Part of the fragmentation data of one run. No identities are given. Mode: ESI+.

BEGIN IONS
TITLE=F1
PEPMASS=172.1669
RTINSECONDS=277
125.098 15
126.057 19
130.149 15
135.080 22
143.115 11
149.919 17
153.129 16
165.997 11
172.166 100
END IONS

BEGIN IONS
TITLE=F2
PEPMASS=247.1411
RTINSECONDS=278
97.098 5
101.056 6
116.993 5
145.080 4
159.096 5
171.061 5
172.102 5
185.111 5
186.122 5
188.027 6
201.055 4
201.143 20
202.145 14
212.222 3
239.145 4
247.144 100
END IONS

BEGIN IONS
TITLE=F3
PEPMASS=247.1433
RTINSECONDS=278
97.070 3
159.094 8
171.098 5
188.053 3
201.136 26
202.139 2
205.087 3
211.101 1
231.115 3
247.144 100
END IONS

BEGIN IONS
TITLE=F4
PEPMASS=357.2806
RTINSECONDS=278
95.086 31
112.089 27
158.093 44
175.120 100
176.118 61
184.179 32
185.111 19
187.097 19
200.196 20
204.109 28
211.144 20
214.154 23
225.151 26
245.199 26
284.152 20
294.276 33
295.110 23
297.167 19
298.237 29
299.247 24
306.176 29
313.787 18
315.107 24
319.224 22
339.283 29
340.253 56
342.171 33
355.203 24
END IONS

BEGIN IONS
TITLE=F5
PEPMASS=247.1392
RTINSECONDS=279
155.973 10
158.108 12
159.100 27
187.094 10
201.140 100
202.150 12
210.164 11
211.263 11
229.153 12
231.161 15
END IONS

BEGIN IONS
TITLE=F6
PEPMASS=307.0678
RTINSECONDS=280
135.095 7
143.046 6
175.132 6
187.063 9
187.112 6
187.981 6
203.066 6
203.110 5
205.078 26
211.060 5
219.102 5
220.060 6
232.145 4
233.073 9
248.054 7
249.113 3
251.123 9
257.062 7
261.066 18
262.072 7
265.139 4
279.073 23
280.072 7
288.243 4
288.997 6
289.055 6
289.210 9
307.072 100
END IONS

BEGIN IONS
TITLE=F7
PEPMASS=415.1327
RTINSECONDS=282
95.084 3
97.037 4
101.074 4
117.093 6
135.101 3
148.078 3
187.056 3
211.101 3
224.141 4
227.075 4
236.095 3
237.059 3
237.104 3
243.082 3
253.148 3
254.047 3
255.066 73
256.071 13
277.151 3
291.203 4
309.094 5
309.176 3
325.069 6
327.124 5
371.146 5
387.066 3
413.173 4
415.135 100
END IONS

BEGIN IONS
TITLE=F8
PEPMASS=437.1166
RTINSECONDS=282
109.101 11
127.034 12
176.087 14
191.102 10
192.957 11
207.157 7
208.071 18
211.135 4
212.100 10
221.119 10
229.155 8
232.103 13
250.184 13
254.123 10
260.133 5
277.146 12
279.121 7
302.129 11
319.110 9
380.221 11
381.217 8
404.136 7
414.977 6
416.998 5
418.187 9
435.215 5
435.234 6
437.120 100
END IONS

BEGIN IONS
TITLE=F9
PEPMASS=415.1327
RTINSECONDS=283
117.095 18
141.070 6
157.095 7
164.071 6
183.057 5
187.088 6
189.151 7
197.134 5
207.160 5
211.087 7
227.028 7
236.097 5
255.065 100
256.071 26
289.097 7
291.240 6
311.146 5
312.291 6
313.199 7
327.102 8
355.226 5
369.067 6
371.147 10
393.052 7
400.220 5
413.202 8
413.269 16
415.135 76
END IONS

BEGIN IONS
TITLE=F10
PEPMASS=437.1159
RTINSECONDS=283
86.097 15
173.081 9
189.074 16
195.070 9
195.136 11
201.146 10
201.167 13
221.061 8
233.089 9
233.118 11
239.126 13
249.109 7
251.165 9
252.130 13
256.089 10
257.102 7
260.145 11
270.977 13
275.104 16
286.147 12
291.084 7
291.116 7
313.945 11
375.127 18
397.148 7
400.198 9
419.177 13
437.118 100
END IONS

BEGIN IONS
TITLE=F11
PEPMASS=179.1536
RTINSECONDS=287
105.067 12
122.089 4
123.091 14
131.971 6
137.102 6
144.978 5
179.156 100
END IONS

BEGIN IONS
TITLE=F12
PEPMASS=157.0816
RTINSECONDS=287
102.088 7
140.078 7
150.994 5
157.085 100
END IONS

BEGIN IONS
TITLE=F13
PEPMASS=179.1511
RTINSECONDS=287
95.050 49
99.073 100
103.023 67
103.054 65
123.088 64
147.035 83
161.127 35
END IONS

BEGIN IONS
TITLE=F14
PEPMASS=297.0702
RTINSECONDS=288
113.100 33
152.844 47
159.122 39
162.053 36
179.179 40
184.051 30
188.809 33
189.828 14
194.150 28
202.922 31
205.169 23
225.054 42
237.072 36
237.116 27
239.165 14
249.178 25
252.041 37
254.059 51
256.269 22
257.250 28
277.863 25
279.224 23
281.043 17
282.053 100
283.055 24
289.699 35
293.014 20
295.146 29
END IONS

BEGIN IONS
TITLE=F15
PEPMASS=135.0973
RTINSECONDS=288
91.055 21
94.064 18
117.086 5
135.101 100
END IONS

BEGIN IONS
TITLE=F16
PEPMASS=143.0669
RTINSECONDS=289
83.045 9
94.860 8
101.950 5
115.971 6
117.071 6
125.092 9
127.072 6
143.069 100
END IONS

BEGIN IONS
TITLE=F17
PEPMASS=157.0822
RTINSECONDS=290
85.053 5
115.051 3
115.957 5
157.083 100
END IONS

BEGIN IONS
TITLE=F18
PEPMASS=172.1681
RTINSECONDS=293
111.045 7
145.102 7
172.170 100
END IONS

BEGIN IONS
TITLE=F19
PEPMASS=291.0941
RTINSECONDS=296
75.943 2
170.070 1
228.129 2
235.056 3
235.181 2
273.187 8
289.089 1
289.181 2
291.096 100
END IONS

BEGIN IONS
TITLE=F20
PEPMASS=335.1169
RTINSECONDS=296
116.077 97
147.115 70
153.122 81
193.154 88
222.076 100
265.932 66
295.130 80
309.906 58
317.112 97
317.214 59
318.197 62
333.163 98
333.203 94
END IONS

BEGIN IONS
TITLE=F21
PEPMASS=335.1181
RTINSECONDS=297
98.973 47
126.074 62
146.127 44
153.010 26
175.055 34
175.124 26
185.093 40
197.254 11
203.129 29
243.133 50
244.114 55
247.079 40
253.107 68
277.093 36
277.117 20
280.235 44
283.199 40
303.113 38
309.085 23
315.205 53
316.135 45
317.148 49
317.207 97
333.168 100
333.206 57
333.244 56
END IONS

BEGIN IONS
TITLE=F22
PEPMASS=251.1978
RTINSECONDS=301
123.044 13
173.096 6
175.119 8
207.110 5
216.173 11
220.090 11
223.037 2
233.193 100
234.192 20
235.281 3
END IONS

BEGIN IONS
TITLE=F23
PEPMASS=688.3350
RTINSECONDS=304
116.070 7
147.120 10
183.151 32
184.153 10
211.141 26
229.152 9
250.066 27
251.069 9
257.115 6
268.076 27
269.086 10
301.111 9
317.119 9
322.998 11
326.207 71
327.193 9
335.151 100
336.152 17
363.144 47
366.137 6
407.211 9
410.216 8
460.201 16
573.278 21
574.281 19
583.292 7
599.241 9
688.343 26
END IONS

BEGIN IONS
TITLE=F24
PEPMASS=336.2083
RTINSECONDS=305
86.022 1
119.027 2
119.050 1
121.071 2
123.048 1
127.114 1
136.076 24
143.085 2
153.092 2
155.145 1
165.054 6
166.038 2
181.991 1
182.029 1
182.082 100
183.088 9
259.149 1
290.216 6
291.113 1
291.205 2
313.104 2
318.208 6
320.239 1
END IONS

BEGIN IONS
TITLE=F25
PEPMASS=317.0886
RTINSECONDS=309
149.063 23
154.128 16
165.122 21
173.109 21
183.101 23
195.100 13
216.081 22
217.194 15
226.066 22
242.083 40
243.081 39
244.090 29
263.153 14
271.054 10
271.092 100
272.084 45
273.085 28
273.156 17
281.181 15
289.095 79
290.100 18
291.166 18
297.173 13
299.194 18
301.114 14
301.145 18
END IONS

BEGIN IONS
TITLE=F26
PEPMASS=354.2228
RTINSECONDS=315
105.073 7
151.089 7
192.102 100
193.106 19
197.074 11
207.158 46
208.162 5
209.167 4
241.167 4
246.160 6
249.192 8
263.101 5
268.210 8
285.163 5
295.282 7
314.307 6
319.208 7
335.189 8
352.218 7
END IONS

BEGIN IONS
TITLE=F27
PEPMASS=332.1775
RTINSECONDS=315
117.053 6
123.043 10
149.057 17
159.037 5
172.883 4
179.061 2
186.034 5
215.109 5
239.050 2
243.102 11
274.094 6
291.109 6
332.182 100
END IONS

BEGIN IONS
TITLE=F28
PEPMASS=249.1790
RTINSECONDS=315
233.072 3
249.183 100
END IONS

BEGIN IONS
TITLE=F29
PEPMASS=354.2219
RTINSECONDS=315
105.074 17
133.078 19
173.157 15
179.109 12
180.133 17
192.103 26
193.101 14
201.128 11
207.161 100
208.135 12
208.161 16
251.059 7
269.076 11
286.158 9
287.085 8
293.126 10
296.062 5
299.098 10
305.123 7
310.097 9
315.027 7
331.299 5
341.149 14
348.109 10
354.222 28
END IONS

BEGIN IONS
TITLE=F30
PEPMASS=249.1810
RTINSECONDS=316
165.093 7
206.070 6
213.106 5
226.756 6
230.150 5
233.193 4
245.097 9
249.183 100
END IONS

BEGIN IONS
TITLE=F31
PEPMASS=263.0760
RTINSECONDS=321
81.032 32
116.035 32
149.026 67
149.121 27
152.068 20
156.888 29
157.072 22
167.061 100
168.068 22
185.074 56
185.156 29
186.074 46
209.153 23
213.067 50
222.019 19
223.021 15
227.106 22
229.069 17
END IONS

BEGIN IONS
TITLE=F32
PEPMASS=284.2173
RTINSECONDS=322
86.095 24
97.089 10
110.105 4
121.105 14
132.102 100
133.105 15
135.115 13
155.144 14
167.137 3
183.103 10
188.178 16
209.160 12
237.185 10
239.210 12
243.056 14
247.084 3
265.193 17
265.253 7
266.213 15
267.165 11
267.220 11
278.975 14
282.153 11
282.241 15
284.217 60
END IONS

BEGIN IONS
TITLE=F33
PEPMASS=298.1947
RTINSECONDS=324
95.051 58
95.087 60
109.103 31
129.092 68
151.118 45
153.089 66
174.069 56
195.101 39
195.142 31
212.988 32
219.031 50
223.065 43
223.215 49
239.165 100
240.228 31
257.257 74
261.180 52
262.140 41
262.224 58
275.067 34
279.222 49
280.235 36
281.210 42
282.168 73
282.272 29
283.268 29
292.112 45
293.058 49
END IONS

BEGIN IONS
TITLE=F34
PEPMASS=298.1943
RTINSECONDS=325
169.044 84
237.099 49
239.229 51
253.217 100
255.226 44
257.254 53
258.255 79
259.081 56
261.918 49
279.149 47
END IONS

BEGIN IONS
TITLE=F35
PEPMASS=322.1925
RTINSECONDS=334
136.071 34
163.030 40
170.088 46
258.972 57
259.170 49
261.103 45
266.984 61
284.102 100
303.140 34
304.200 39
305.174 58
END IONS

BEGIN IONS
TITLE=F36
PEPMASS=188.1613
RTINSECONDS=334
109.064 11
127.106 11
169.083 14
188.165 100
END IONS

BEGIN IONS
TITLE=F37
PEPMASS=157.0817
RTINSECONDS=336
99.046 18
102.090 12
111.082 7
139.105 12
157.084 100
END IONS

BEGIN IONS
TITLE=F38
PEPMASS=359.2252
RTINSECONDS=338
117.036 5
130.062 5
146.056 5
157.080 4
158.082 5
159.093 31
160.095 7
187.082 4
188.072 87
189.075 14
205.068 12
205.096 100
206.094 3
281.164 3
281.205 4
289.154 4
289.206 6
299.147 5
311.105 3
313.185 3
313.222 14
314.238 3
316.891 3
318.110 3
339.248 6
341.226 18
357.209 5
357.278 8
END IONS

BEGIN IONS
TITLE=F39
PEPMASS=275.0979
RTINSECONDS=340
130.127 100
146.111 73
161.000 95
171.095 70
179.140 75
207.139 66
245.182 57
257.217 75
273.089 79
END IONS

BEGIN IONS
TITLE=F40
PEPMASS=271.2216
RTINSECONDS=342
90.054 8
95.086 58
97.104 32
103.077 28
109.100 11
111.099 17
111.115 21
115.110 27
123.116 83
125.139 49
137.132 28
151.137 29
182.119 19
207.210 78
212.212 31
225.223 100
239.169 17
241.201 12
243.056 22
254.126 35
END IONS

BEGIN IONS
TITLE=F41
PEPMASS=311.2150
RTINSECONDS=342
101.057 100
119.053 65
121.099 24
167.995 45
175.145 44
181.082 50
235.144 72
237.049 67
252.089 49
257.188 45
264.237 51
268.232 66
270.139 54
279.214 62
295.217 66
303.199 79
309.055 38
309.164 94
309.199 65
END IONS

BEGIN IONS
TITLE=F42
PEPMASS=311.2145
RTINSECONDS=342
109.091 75
183.101 96
237.083 58
249.167 58
293.212 45
294.213 55
309.169 56
309.218 100
END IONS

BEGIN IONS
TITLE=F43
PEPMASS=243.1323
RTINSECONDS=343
163.026 6
166.007 4
207.113 10
243.135 100
END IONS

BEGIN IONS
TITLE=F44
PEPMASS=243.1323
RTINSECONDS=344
97.103 13
153.120 10
183.059 13
225.098 12
227.167 10
241.108 12
241.148 5
243.134 100
END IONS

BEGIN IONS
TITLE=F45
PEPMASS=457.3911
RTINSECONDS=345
116.066 57
140.065 34
158.082 36
159.092 31
180.001 33
209.221 39
239.089 29
244.143 32
255.081 30
256.124 26
265.256 52
271.080 30
271.108 30
285.203 29
329.151 19
334.309 25
362.135 26
380.322 100
381.316 24
398.323 98
399.332 22
411.224 22
417.215 22
418.179 32
429.236 19
439.247 20
440.284 22
455.170 27
END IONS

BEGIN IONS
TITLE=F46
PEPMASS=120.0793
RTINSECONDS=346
103.056 21
120.081 100
END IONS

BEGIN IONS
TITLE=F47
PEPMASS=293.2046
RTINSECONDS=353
149.010 64
208.066 43
221.110 61
231.222 41
235.087 100
252.017 45
253.173 32
259.102 39
259.151 53
275.201 54
279.233 49
291.083 51
END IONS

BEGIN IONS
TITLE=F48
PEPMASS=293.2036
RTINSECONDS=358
151.106 16
181.166 19
192.019 54
201.086 64
215.136 84
235.166 70
252.016 48
275.064 100
275.232 68
277.190 46
291.171 67
291.225 33
END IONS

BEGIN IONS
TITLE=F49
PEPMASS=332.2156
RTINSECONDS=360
93.071 5
109.107 4
120.058 4
120.083 23
149.012 6
165.117 5
166.087 5
175.032 5
180.059 3
180.102 100
255.241 4
259.167 5
266.074 3
270.136 4
271.216 8
271.241 4
272.195 12
272.234 7
273.209 2
288.946 2
290.077 4
295.147 6
297.173 5
300.188 6
313.870 4
330.338 4
END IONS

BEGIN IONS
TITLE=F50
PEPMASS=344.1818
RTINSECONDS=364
91.052 74
95.016 15
129.056 20
147.104 6
163.074 16
164.077 21
181.100 100
182.103 13
183.063 17
219.067 13
219.094 16
269.098 12
291.135 17
297.271 13
299.079 10
342.323 19
END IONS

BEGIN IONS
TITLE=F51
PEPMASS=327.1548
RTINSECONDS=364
91.054 100
92.056 4
99.086 3
111.053 5
129.056 7
147.069 8
165.068 7
166.005 4
166.078 10
181.102 73
209.033 3
219.077 3
219.104 6
229.034 2
232.064 3
246.205 3
266.138 2
273.820 1
291.254 4
293.186 3
311.226 3
325.074 3
325.163 1
325.218 3
END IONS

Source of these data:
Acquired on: maXis
Preparation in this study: Mouse samples and SA113 culture extracts (EtOAc/CHCl3 or MeOH) analysed by LC-MS on a maXis qTOF instrument.
Extract: ethyl acetate/chloroform
Strain: SA113
Run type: medium control
Data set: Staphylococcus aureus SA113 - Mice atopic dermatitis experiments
